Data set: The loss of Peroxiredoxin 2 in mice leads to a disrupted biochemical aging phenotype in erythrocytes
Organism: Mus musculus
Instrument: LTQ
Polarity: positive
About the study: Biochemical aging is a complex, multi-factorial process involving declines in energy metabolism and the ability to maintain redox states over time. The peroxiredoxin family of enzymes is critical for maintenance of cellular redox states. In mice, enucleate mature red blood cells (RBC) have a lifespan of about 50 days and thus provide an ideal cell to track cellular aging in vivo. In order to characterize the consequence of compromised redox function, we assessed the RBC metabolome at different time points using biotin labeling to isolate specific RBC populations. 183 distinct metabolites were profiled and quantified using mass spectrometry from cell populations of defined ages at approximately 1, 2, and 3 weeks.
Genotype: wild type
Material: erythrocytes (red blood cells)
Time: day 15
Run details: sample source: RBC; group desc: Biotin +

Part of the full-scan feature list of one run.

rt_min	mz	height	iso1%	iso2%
4.88	619.0	7.8e4	-	-
4.88	810.5	6.2e4	-	-
4.88	503.4	5.6e4	36	-
4.88	725.7	4.3e4	-	-
4.88	724.5	3.5e4	-	-
4.88	459.3	3.3e4	-	-
4.88	647.4	2.7e4	-	-
4.88	752.3	2.5e4	-	-
4.88	701.4	2.2e4	-	-
4.88	339.4	1.1e4	-	-
4.88	649.7	5.1e4	-	-
4.88	651.8	1.7e4	-	-
4.88	490.4	1.4e4	-	-
4.88	640.4	1.1e4	-	-
4.88	449.5	1.1e4	-	-
4.89	193.2	2.2e4	-	-
4.90	288.3	6.6e4	-	-
4.90	580.1	2.5e4	58	-
4.90	369.6	1.2e4	-	-
4.90	416.4	2.8e4	-	-
4.90	810.1	2.1e4	-	-
4.90	704.1	1.6e4	-	-
4.90	122.3	1.5e4	-	-
4.90	154.3	1.5e4	-	-
4.90	365.4	1.3e4	-	-
4.90	677.5	1.1e4	-	-
4.91	404.0	6.9e4	-	-
4.91	369.4	1.8e4	-	-
4.91	477.6	1.5e4	-	-
4.91	536.1	1.1e4	-	-
4.92	201.0	7.9e4	-	-
4.92	247.2	3.3e4	-	-
4.92	488.3	1.8e4	-	-
4.92	642.2	1.6e4	-	-
4.92	716.0	1.0e4	-	-
4.92	526.2	2.7e4	36	-
4.92	636.6	1.7e4	-	-
4.92	760.3	1.3e4	-	-
4.92	804.1	1.2e4	-	-
4.92	619.4	1.2e4	-	-
4.92	693.4	9.9e3	-	-
4.93	267.2	3.6e4	-	-
4.93	809.3	1.7e4	-	-
4.93	646.5	1.7e4	-	-
4.93	628.4	1.2e4	-	-
4.93	142.2	1.2e4	-	-
4.94	262.0	6.5e4	-	-
4.94	498.2	5.9e4	38	-
4.94	503.3	5.7e4	-	-
4.94	333.1	4.3e4	-	-
4.94	227.1	4.1e4	-	-
4.94	331.2	3.3e4	-	-
4.94	347.3	3.3e4	-	-
4.94	220.1	2.8e4	-	-
4.94	337.2	2.7e4	-	-
4.94	402.4	2.4e4	-	-
4.94	624.1	1.9e4	-	-
4.94	348.3	1.6e4	-	-
4.94	589.0	1.3e4	-	-
4.94	434.8	1.3e4	-	-
4.94	609.7	1.2e4	-	-
4.94	332.1	8.5e4	-	-
4.94	547.4	8.3e4	38	-
4.94	542.3	7.3e4	34	23
4.94	591.4	5.2e4	46	-
4.94	632.4	1.7e4	-	-
4.94	405.2	1.5e4	-	-
4.94	903.8	1.1e4	-	-
4.95	377.3	7.5e4	30	-
4.95	356.1	7.4e4	-	-
4.95	586.3	5.8e4	-	-
4.95	399.3	5.1e4	-	-
4.95	403.1	5.1e4	-	-
4.95	386.3	3.6e4	-	-
4.95	948.0	2.1e4	-	-
4.95	406.1	1.2e4	-	-
4.95	477.1	1.2e4	-	-
4.95	518.2	4.3e4	42	-
4.95	361.2	2.7e4	-	-
4.96	352.3	6.1e4	38	-
4.96	244.2	5.4e4	-	-
4.96	389.2	4.5e4	-	-
4.96	635.4	2.0e4	-	-
4.96	679.1	1.4e4	-	-
4.96	575.7	1.3e4	-	-
4.96	637.5	1.1e4	-	-
4.97	453.5	6.6e4	-	-
4.97	345.3	6.5e4	-	-
4.97	412.0	5.7e4	-	-
4.97	329.2	5.2e4	-	-
4.97	350.3	3.3e4	-	-
4.97	390.3	2.6e4	-	-
4.97	473.4	2.0e4	-	-
4.97	662.2	1.4e4	-	-
4.98	706.3	2.5e4	-	-
4.98	452.2	2.5e4	-	-
4.98	113.2	1.6e4	-	-
4.98	319.3	1.6e4	-	-
4.99	576.2	4.1e4	-	-
4.99	128.3	1.4e4	-	-
5.00	104.2	4.3e4	-	-
5.00	523.0	3.8e4	-	-
5.00	505.4	3.8e4	40	-
5.00	500.3	3.0e4	39	-
5.00	524.1	2.7e4	-	-
5.00	375.2	2.6e4	-	-
5.00	525.1	1.9e4	-	-
5.00	522.1	1.6e4	-	-
5.00	813.9	1.5e4	-	-
5.00	729.1	1.3e4	-	-
5.00	580.3	1.1e4	-	-
5.00	451.1	1.1e4	-	-
5.00	511.2	1.0e4	-	-
5.00	496.1	1.0e4	-	-
5.00	618.4	1.0e4	-	-
5.01	311.2	4.5e4	-	-
5.01	320.1	2.3e4	-	-
5.01	678.3	1.4e4	-	-
5.01	527.3	1.2e4	-	-
5.01	462.5	1.0e4	-	-
5.01	463.6	8.4e4	-	-
5.01	465.0	5.5e4	-	-
5.01	466.0	3.3e4	-	-
5.01	447.3	3.1e4	-	-
5.01	242.2	2.7e4	-	-
5.01	448.2	2.4e4	-	-
5.01	469.3	2.1e4	-	-
5.02	464.1	3.8e4	-	-
5.02	347.2	3.3e4	-	-
5.02	512.2	2.6e4	43	-
5.02	517.4	2.6e4	-	-
5.02	309.3	2.3e4	-	-
5.02	158.2	2.0e4	-	-
5.02	467.2	1.9e4	-	-
5.02	697.5	1.2e4	-	-
5.02	652.5	1.2e4	-	-
5.02	551.4	1.2e4	-	-
5.02	483.4	1.0e4	-	-
5.03	562.4	2.2e4	-	-
5.03	429.2	1.3e4	-	-
5.03	621.7	1.3e4	-	-
5.03	485.2	1.0e4	-	-
5.03	413.2	3.1e4	-	-
5.03	458.2	2.4e4	-	-
5.03	526.1	2.1e4	-	-
5.03	608.3	1.5e4	-	-
5.03	713.9	1.3e4	-	-
5.03	628.5	1.2e4	-	-
5.03	578.4	1.1e4	-	-
5.04	333.4	6.1e4	-	-
5.04	243.1	5.4e4	-	-
5.04	528.3	3.8e4	-	-
5.04	805.3	2.9e4	-	-
5.04	408.4	2.5e4	-	-
5.04	691.8	2.1e4	-	-
5.04	461.4	1.3e4	-	-
5.05	835.9	3.1e4	-	-
5.05	435.2	2.9e4	-	-
5.05	353.2	2.4e4	-	-
5.05	570.2	2.2e4	-	-
5.05	474.5	1.3e4	-	-
5.05	605.4	5.6e4	56	27
5.05	649.5	4.4e4	-	-
5.05	644.2	3.5e4	42	-
5.05	688.4	3.1e4	-	-
5.05	724.4	1.3e4	-	-
5.06	686.4	5.6e4	45	-
5.06	561.4	5.2e4	-	-
5.06	600.4	4.5e4	46	27
5.06	556.2	3.9e4	-	-
5.06	412.7	3.5e4	-	-
5.06	693.4	2.7e4	-	-
5.06	717.7	2.6e4	-	-
5.06	590.4	2.3e4	-	-
5.06	472.4	2.2e4	-	-
5.06	471.5	1.6e4	-	-
5.06	430.3	1.5e4	-	-
5.06	664.2	1.5e4	-	-
5.06	743.5	1.4e4	-	-
5.06	656.3	1.2e4	-	-
5.06	457.2	1.2e4	-	-
5.06	508.3	1.2e4	-	-
5.06	495.3	1.2e4	-	-
5.07	214.2	4.5e4	-	-
5.07	263.2	4.1e4	-	-
5.07	398.4	3.6e4	-	-
5.07	826.0	2.3e4	-	-
5.07	400.4	2.3e4	-	-
5.07	573.4	1.7e4	-	-
5.07	546.4	1.7e4	-	-
5.07	626.4	1.4e4	-	-
5.07	284.3	6.6e4	-	-
5.07	285.3	4.7e4	-	-
5.07	413.4	3.5e4	-	-
5.07	379.2	1.8e4	-	-
5.07	490.3	1.8e4	-	-
5.07	762.7	1.3e4	-	-
5.07	564.5	1.2e4	-	-
5.08	411.1	9.1e4	-	-
5.08	299.3	6.6e4	-	-
